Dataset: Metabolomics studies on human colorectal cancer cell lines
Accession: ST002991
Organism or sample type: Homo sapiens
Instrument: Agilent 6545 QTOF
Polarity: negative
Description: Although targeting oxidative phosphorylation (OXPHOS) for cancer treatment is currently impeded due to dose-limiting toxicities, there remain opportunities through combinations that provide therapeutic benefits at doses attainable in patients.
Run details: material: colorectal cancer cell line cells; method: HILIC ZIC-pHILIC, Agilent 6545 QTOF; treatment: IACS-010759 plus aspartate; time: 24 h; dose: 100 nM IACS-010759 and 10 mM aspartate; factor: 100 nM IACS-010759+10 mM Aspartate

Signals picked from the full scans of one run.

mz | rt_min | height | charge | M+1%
325.046 | 27.98 | 1.9e3 | - | -
306.097 | 28.00 | 2.2e3 | - | -
302.928 | 28.00 | 2.1e3 | - | -
489.090 | 28.01 | 2.3e3 | - | -
352.861 | 28.02 | 3.4e3 | - | -
146.040 | 28.03 | 3.6e3 | - | -
272.902 | 28.03 | 2.9e3 | - | -
257.924 | 28.04 | 2.9e3 | - | -
214.931 | 28.04 | 1.9e3 | - | -
195.923 | 28.07 | 2.0e3 | - | -
294.909 | 28.09 | 2.6e3 | - | -
326.031 | 28.10 | 3.2e3 | - | -
239.157 | 28.11 | 8.8e3 | - | -
249.994 | 28.12 | 2.7e3 | - | -
260.921 | 28.15 | 2.0e3 | - | -
189.033 | 28.16 | 2.6e3 | - | -
312.904 | 28.21 | 2.1e3 | - | -
352.879 | 28.24 | 2.1e3 | - | -
408.923 | 28.25 | 2.1e3 | - | -
370.889 | 28.28 | 2.4e3 | - | -
169.098 | 28.30 | 2.5e3 | - | -
257.925 | 28.31 | 2.7e3 | - | -
313.929 | 28.34 | 2.6e3 | - | -
240.143 | 28.34 | 2.4e3 | - | -
274.900 | 28.34 | 2.0e3 | - | -
120.053 | 28.37 | 4.3e3 | - | -
408.903 | 28.37 | 2.6e3 | - | -
286.913 | 28.41 | 1.9e3 | - | -
310.922 | 28.42 | 5.9e3 | - | -
120.053 | 28.47 | 4.6e3 | - | -
294.908 | 28.48 | 2.6e3 | - | -
155.962 | 28.50 | 7.2e3 | - | -
138.937 | 28.51 | 2.9e3 | - | -
417.095 | 28.52 | 7.0e3 | 1 | 35
234.939 | 28.54 | 4.6e3 | - | -
312.899 | 28.54 | 2.7e3 | - | -
102.056 | 28.54 | 2.1e3 | - | -
336.918 | 28.56 | 2.8e3 | - | -
166.070 | 28.56 | 2.2e3 | - | -
156.959 | 28.58 | 5.9e3 | - | -
310.922 | 28.59 | 6.0e3 | - | -
96.990 | 28.64 | 4.1e3 | - | -
334.540 | 28.65 | 2.0e3 | - | -
411.111 | 28.67 | 5.7e3 | 1 | 32
313.930 | 28.69 | 3.4e3 | - | -
262.144 | 28.69 | 2.7e3 | - | -
260.129 | 28.69 | 2.4e3 | - | -
116.942 | 28.71 | 8.4e3 | - | -
61.989 | 28.71 | 5.3e3 | - | -
99.926 | 28.71 | 3.9e3 | - | -
350.881 | 28.71 | 3.6e3 | - | -
178.994 | 28.71 | 3.2e3 | - | -
334.547 | 28.71 | 3.1e3 | - | -
117.929 | 28.71 | 2.4e3 | - | -
527.040 | 28.71 | 2.0e3 | - | -
93.035 | 28.72 | 9.0e3 | - | -
467.139 | 28.72 | 8.5e3 | - | -
238.997 | 28.72 | 8.0e3 | - | -
192.911 | 28.72 | 7.5e3 | - | -
441.125 | 28.72 | 7.5e3 | - | -
286.912 | 28.72 | 7.1e3 | - | -
176.911 | 28.72 | 7.0e3 | - | -
293.195 | 28.72 | 6.7e3 | - | -
388.967 | 28.72 | 6.5e3 | - | -
181.006 | 28.72 | 6.4e3 | - | -
131.006 | 28.72 | 6.2e3 | - | -
188.997 | 28.72 | 5.5e3 | - | -
244.985 | 28.72 | 5.4e3 | - | -
224.173 | 28.72 | 5.2e3 | - | -
294.982 | 28.72 | 5.2e3 | - | -
388.913 | 28.72 | 5.1e3 | - | -
240.178 | 28.72 | 4.9e3 | - | -
208.951 | 28.72 | 4.9e3 | - | -
156.996 | 28.72 | 4.6e3 | - | -
199.007 | 28.72 | 4.6e3 | - | -
93.047 | 28.72 | 4.6e3 | - | -
200.985 | 28.72 | 4.4e3 | - | -
438.968 | 28.72 | 4.2e3 | - | -
414.123 | 28.72 | 4.0e3 | - | -
172.007 | 28.72 | 3.9e3 | - | -
92.996 | 28.72 | 3.7e3 | - | -
210.930 | 28.72 | 3.6e3 | - | -
388.990 | 28.72 | 3.5e3 | - | -
228.991 | 28.72 | 3.3e3 | - | -
426.079 | 28.72 | 3.3e3 | - | -
225.149 | 28.72 | 3.3e3 | - | -
139.999 | 28.72 | 3.2e3 | - | -
138.986 | 28.72 | 3.0e3 | - | -
192.927 | 28.72 | 2.9e3 | - | -
222.983 | 28.72 | 2.9e3 | - | -
128.996 | 28.72 | 2.8e3 | - | -
288.906 | 28.72 | 2.8e3 | - | -
439.977 | 28.72 | 2.6e3 | - | -
61.999 | 28.72 | 2.5e3 | - | -
99.938 | 28.72 | 2.3e3 | - | -
466.867 | 28.73 | 7.2e3 | - | -
267.179 | 28.73 | 6.7e3 | - | -
338.992 | 28.73 | 5.7e3 | - | -
545.104 | 28.73 | 5.5e3 | - | -
344.977 | 28.73 | 5.4e3 | - | -
376.856 | 28.73 | 3.8e3 | - | -
322.976 | 28.73 | 3.5e3 | - | -
95.993 | 28.74 | 9.0e3 | - | -
197.958 | 28.74 | 8.1e3 | - | -
594.775 | 28.74 | 7.5e3 | 1 | 51
432.885 | 28.74 | 7.4e3 | - | -
432.834 | 28.74 | 7.4e3 | - | -
257.941 | 28.74 | 7.3e3 | - | -
551.821 | 28.74 | 7.3e3 | - | -
606.853 | 28.74 | 7.3e3 | - | -
339.897 | 28.74 | 7.3e3 | - | -
744.801 | 28.74 | 7.0e3 | 1 | 50
491.854 | 28.74 | 6.5e3 | - | -
78.968 | 28.74 | 6.5e3 | - | -
318.907 | 28.74 | 5.8e3 | - | -
569.838 | 28.74 | 5.1e3 | - | -
491.799 | 28.74 | 4.9e3 | - | -
612.787 | 28.74 | 4.4e3 | - | -
78.978 | 28.74 | 4.3e3 | - | -
77.981 | 28.74 | 4.1e3 | - | -
594.828 | 28.74 | 4.1e3 | - | -
630.801 | 28.74 | 4.0e3 | - | -
276.930 | 28.74 | 4.0e3 | - | -
576.822 | 28.74 | 3.7e3 | - | -
509.870 | 28.74 | 3.6e3 | - | -
810.842 | 28.74 | 2.7e3 | - | -
454.833 | 28.74 | 2.1e3 | - | -
882.749 | 28.75 | 8.9e3 | 1 | 67
760.766 | 28.75 | 8.9e3 | 1 | 61
490.799 | 28.75 | 8.8e3 | - | -
726.795 | 28.75 | 8.5e3 | 1 | 55
604.813 | 28.75 | 8.3e3 | 1 | 40
638.808 | 28.75 | 7.9e3 | - | -
796.787 | 28.75 | 7.9e3 | 1 | 62
881.752 | 28.75 | 7.8e3 | - | -
214.913 | 28.75 | 7.3e3 | - | -
734.773 | 28.75 | 7.3e3 | 1 | 51
380.926 | 28.75 | 7.1e3 | - | -
770.794 | 28.75 | 7.0e3 | 1 | 61
637.785 | 28.75 | 6.7e3 | - | -
759.769 | 28.75 | 6.2e3 | - | -
587.852 | 28.75 | 6.1e3 | - | -
259.939 | 28.75 | 5.8e3 | - | -
559.807 | 28.75 | 5.7e3 | - | -
751.787 | 28.75 | 5.7e3 | - | -
874.764 | 28.75 | 5.7e3 | - | -
855.756 | 28.75 | 5.7e3 | - | -
516.854 | 28.75 | 5.6e3 | - | -
960.727 | 28.75 | 5.6e3 | 1 | 69
698.803 | 28.75 | 5.4e3 | - | -
613.838 | 28.75 | 5.4e3 | - | -
684.820 | 28.75 | 5.2e3 | - | -
691.818 | 28.75 | 5.1e3 | - | -
830.763 | 28.75 | 5.1e3 | 1 | 63
603.816 | 28.75 | 5.0e3 | - | -
717.810 | 28.75 | 4.7e3 | - | -
339.919 | 28.75 | 4.7e3 | - | -
838.745 | 28.75 | 4.6e3 | - | -
934.732 | 28.75 | 4.5e3 | - | -
683.818 | 28.75 | 4.5e3 | - | -
900.757 | 28.75 | 4.3e3 | - | -
561.855 | 28.75 | 4.3e3 | - | -
281.002 | 28.75 | 4.2e3 | - | -
795.788 | 28.75 | 4.1e3 | - | -
516.799 | 28.75 | 4.1e3 | - | -
400.862 | 28.75 | 4.0e3 | - | -
448.848 | 28.75 | 4.0e3 | - | -
260.937 | 28.75 | 4.0e3 | - | -
620.828 | 28.75 | 3.9e3 | - | -
786.760 | 28.75 | 3.9e3 | - | -
848.770 | 28.75 | 3.8e3 | - | -
199.954 | 28.75 | 3.8e3 | - | -
822.778 | 28.75 | 3.7e3 | - | -
908.745 | 28.75 | 3.6e3 | - | -
498.843 | 28.75 | 3.6e3 | - | -
907.746 | 28.75 | 3.5e3 | - | -
543.872 | 28.75 | 3.5e3 | - | -
197.975 | 28.75 | 3.5e3 | - | -
647.818 | 28.75 | 3.4e3 | - | -
379.930 | 28.75 | 3.4e3 | - | -
986.723 | 28.75 | 3.4e3 | - | -
829.766 | 28.75 | 3.3e3 | - | -
769.797 | 28.75 | 3.3e3 | - | -
362.895 | 28.75 | 3.3e3 | - | -
438.878 | 28.75 | 3.3e3 | - | -
864.741 | 28.75 | 3.1e3 | - | -
776.781 | 28.75 | 3.0e3 | - | -
200.953 | 28.75 | 3.0e3 | - | -
443.868 | 28.75 | 3.0e3 | - | -
802.777 | 28.75 | 3.0e3 | - | -
276.880 | 28.75 | 2.9e3 | - | -
821.779 | 28.75 | 2.4e3 | - | -
803.775 | 28.76 | 7.5e3 | - | -
379.907 | 28.76 | 6.4e3 | - | -
543.848 | 28.76 | 6.3e3 | - | -
725.798 | 28.76 | 5.3e3 | - | -
665.827 | 28.76 | 4.6e3 | - | -
275.881 | 28.76 | 4.1e3 | - | -
214.931 | 28.76 | 3.9e3 | - | -
301.931 | 28.76 | 3.7e3 | - | -
